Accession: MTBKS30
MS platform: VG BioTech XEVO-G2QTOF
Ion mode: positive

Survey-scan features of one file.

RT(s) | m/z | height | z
700 | 335.204 | 2.8e2 | -
700 | 744.602 | 2.3e2 | -
700 | 646.259 | 1.8e2 | -
700 | 413.174 | 1.4e2 | -
701 | 349.182 | 3.0e2 | -
701 | 365.175 | 3.0e2 | -
701 | 235.181 | 2.8e2 | -
701 | 275.126 | 1.4e2 | -
701 | 621.276 | 1.4e2 | -
702 | 367.188 | 5.2e2 | -
702 | 457.270 | 4.9e2 | 1
702 | 354.406 | 4.3e2 | -
702 | 200.128 | 2.9e2 | -
702 | 353.209 | 2.1e2 | -
702 | 129.107 | 1.7e2 | -
703 | 351.195 | 4.2e2 | -
703 | 565.142 | 2.6e2 | -
703 | 425.161 | 2.6e2 | -
703 | 182.191 | 2.4e2 | -
703 | 227.181 | 2.2e2 | -
703 | 187.129 | 2.1e2 | -
703 | 420.315 | 1.9e2 | -
703 | 799.478 | 1.9e2 | -
703 | 347.187 | 1.8e2 | -
703 | 647.240 | 1.6e2 | -
703 | 659.217 | 1.5e2 | -
703 | 142.093 | 1.4e2 | -
705 | 365.156 | 2.1e2 | -
705 | 122.924 | 1.9e2 | -
705 | 317.135 | 1.7e2 | -
705 | 381.157 | 1.6e2 | -
705 | 135.080 | 3.2e2 | -
705 | 233.083 | 2.3e2 | -
706 | 153.137 | 4.0e2 | -
706 | 419.317 | 3.6e2 | -
706 | 184.132 | 3.3e2 | -
706 | 189.961 | 2.3e2 | -
706 | 207.156 | 2.2e2 | -
706 | 246.118 | 2.0e2 | -
706 | 606.291 | 1.7e2 | -
706 | 385.202 | 1.4e2 | -
707 | 146.980 | 4.0e2 | -
707 | 129.110 | 2.6e2 | -
707 | 337.216 | 2.1e2 | -
708 | 104.107 | 7.4e2 | -
708 | 351.184 | 3.0e2 | -
708 | 231.098 | 2.6e2 | -
708 | 153.132 | 1.7e2 | -
708 | 638.406 | 1.6e2 | -
708 | 154.141 | 1.3e2 | -
708 | 365.169 | 4.2e2 | -
708 | 335.189 | 2.4e2 | -
708 | 235.185 | 1.7e2 | -
708 | 70.066 | 1.4e2 | -
709 | 593.274 | 2.5e2 | 1
709 | 527.236 | 2.3e2 | -
709 | 541.211 | 1.8e2 | -
709 | 409.172 | 1.8e2 | -
709 | 124.110 | 1.7e2 | -
709 | 111.116 | 1.6e2 | -
710 | 254.152 | 4.0e2 | -
710 | 637.411 | 3.9e2 | -
710 | 367.193 | 2.8e2 | -
710 | 275.123 | 2.2e2 | -
710 | 769.382 | 2.2e2 | -
710 | 251.184 | 2.0e2 | -
710 | 349.168 | 1.8e2 | -
710 | 170.092 | 1.7e2 | -
710 | 267.275 | 1.5e2 | -
711 | 788.447 | 4.4e2 | -
711 | 707.390 | 3.0e2 | -
711 | 351.191 | 2.9e2 | -
711 | 613.487 | 2.8e2 | -
711 | 207.160 | 2.1e2 | -
713 | 787.449 | 4.5e2 | -
713 | 707.373 | 3.8e2 | -
713 | 792.560 | 3.3e2 | -
713 | 747.397 | 3.0e2 | 1
713 | 747.424 | 2.9e2 | -
713 | 200.126 | 2.3e2 | -
714 | 547.356 | 1.7e2 | -
714 | 198.148 | 3.9e2 | -
714 | 381.166 | 2.5e2 | -
714 | 515.851 | 2.3e2 | -
714 | 182.187 | 1.8e2 | -
714 | 422.298 | 1.7e2 | -
715 | 607.296 | 5.8e2 | -
715 | 970.666 | 2.9e2 | -
715 | 399.198 | 1.8e2 | -
715 | 279.092 | 1.3e2 | -
716 | 548.825 | 2.6e2 | -
716 | 136.020 | 1.9e2 | -
716 | 337.210 | 1.6e2 | -
717 | 504.309 | 6.5e2 | 1
717 | 526.321 | 6.4e2 | 2
717 | 969.646 | 5.9e2 | 1
717 | 124.087 | 4.3e2 | -
717 | 548.840 | 3.0e2 | -
717 | 541.221 | 2.3e2 | -
717 | 235.182 | 2.1e2 | -
717 | 570.337 | 1.9e2 | -
717 | 122.924 | 1.8e2 | -
717 | 413.177 | 1.5e2 | -
717 | 571.346 | 1.5e2 | -
717 | 365.183 | 1.3e2 | -
718 | 289.140 | 7.5e2 | -
718 | 881.610 | 5.8e2 | 1
718 | 153.136 | 4.6e2 | -
718 | 354.409 | 4.1e2 | -
718 | 537.868 | 2.9e2 | -
718 | 482.288 | 2.0e2 | -
718 | 904.684 | 1.8e2 | -
718 | 516.854 | 1.6e2 | -
718 | 881.577 | 5.0e2 | -
718 | 838.582 | 4.0e2 | 1
718 | 1013.685 | 3.0e2 | -
718 | 200.130 | 2.5e2 | -
718 | 171.143 | 1.9e2 | -
718 | 429.229 | 1.6e2 | -
718 | 227.184 | 1.6e2 | -
719 | 349.176 | 4.8e2 | -
719 | 728.588 | 3.7e2 | -
719 | 367.182 | 3.6e2 | -
719 | 493.842 | 2.4e2 | 2
719 | 684.567 | 2.4e2 | -
719 | 971.639 | 2.4e2 | -
719 | 149.023 | 2.2e2 | -
719 | 816.653 | 2.0e2 | -
719 | 773.610 | 1.9e2 | -
719 | 1014.669 | 1.7e2 | -
719 | 112.090 | 1.5e2 | -
719 | 565.160 | 1.4e2 | -
719 | 927.613 | 1.4e2 | -
721 | 705.477 | 5.8e2 | -
721 | 640.534 | 3.1e2 | -
721 | 570.346 | 2.2e2 | -
721 | 772.632 | 2.2e2 | -
721 | 565.148 | 2.2e2 | -
721 | 860.658 | 1.5e2 | -
722 | 617.438 | 7.8e2 | -
722 | 661.468 | 6.3e2 | 1
722 | 749.493 | 4.1e2 | -
722 | 596.509 | 2.9e2 | 1
722 | 121.063 | 2.3e2 | -
722 | 124.081 | 2.1e2 | -
722 | 391.282 | 1.3e2 | -
722 | 750.525 | 5.7e2 | -
722 | 573.408 | 3.5e2 | -
722 | 969.620 | 2.7e2 | 1
722 | 838.565 | 2.6e2 | -
722 | 140.108 | 2.4e2 | -
722 | 573.423 | 2.4e2 | -
722 | 337.213 | 2.1e2 | -
722 | 839.556 | 1.5e2 | -
722 | 593.277 | 1.4e2 | -
723 | 705.491 | 5.6e2 | -
723 | 441.332 | 3.9e2 | -
723 | 153.140 | 3.8e2 | -
723 | 750.506 | 2.4e2 | -
723 | 212.128 | 1.9e2 | -
723 | 182.192 | 1.7e2 | -
724 | 367.188 | 2.7e2 | -
724 | 353.213 | 1.8e2 | -
724 | 685.561 | 1.3e2 | -
724 | 112.086 | 3.8e2 | -
724 | 882.588 | 3.2e2 | -
724 | 504.316 | 2.2e2 | -
724 | 102.090 | 1.5e2 | -
724 | 355.414 | 1.5e2 | -
724 | 486.359 | 1.4e2 | -
724 | 138.089 | 1.4e2 | -
725 | 525.217 | 4.5e2 | -
725 | 529.392 | 3.8e2 | -
725 | 198.146 | 2.6e2 | -
725 | 182.186 | 2.2e2 | -
725 | 925.636 | 1.4e2 | -
725 | 618.448 | 1.3e2 | -
726 | 485.362 | 2.8e2 | -
726 | 338.348 | 1.6e2 | -
726 | 129.066 | 1.6e2 | -
726 | 621.266 | 1.6e2 | -
726 | 427.376 | 4.2e2 | 1
726 | 321.130 | 1.6e2 | -
726 | 235.135 | 1.5e2 | -
726 | 645.235 | 1.5e2 | -
728 | 349.179 | 4.8e2 | -
728 | 171.149 | 4.0e2 | -
728 | 365.165 | 3.2e2 | -
728 | 235.179 | 3.1e2 | -
728 | 207.155 | 2.5e2 | -
728 | 140.106 | 2.1e2 | -
728 | 135.077 | 2.0e2 | -
728 | 121.067 | 1.3e2 | -
729 | 525.237 | 2.7e2 | -
729 | 254.157 | 2.7e2 | -
729 | 541.210 | 1.7e2 | -
730 | 234.960 | 2.6e2 | -
730 | 617.440 | 2.0e2 | -
730 | 413.181 | 1.4e2 | -
730 | 598.624 | 1.3e2 | -
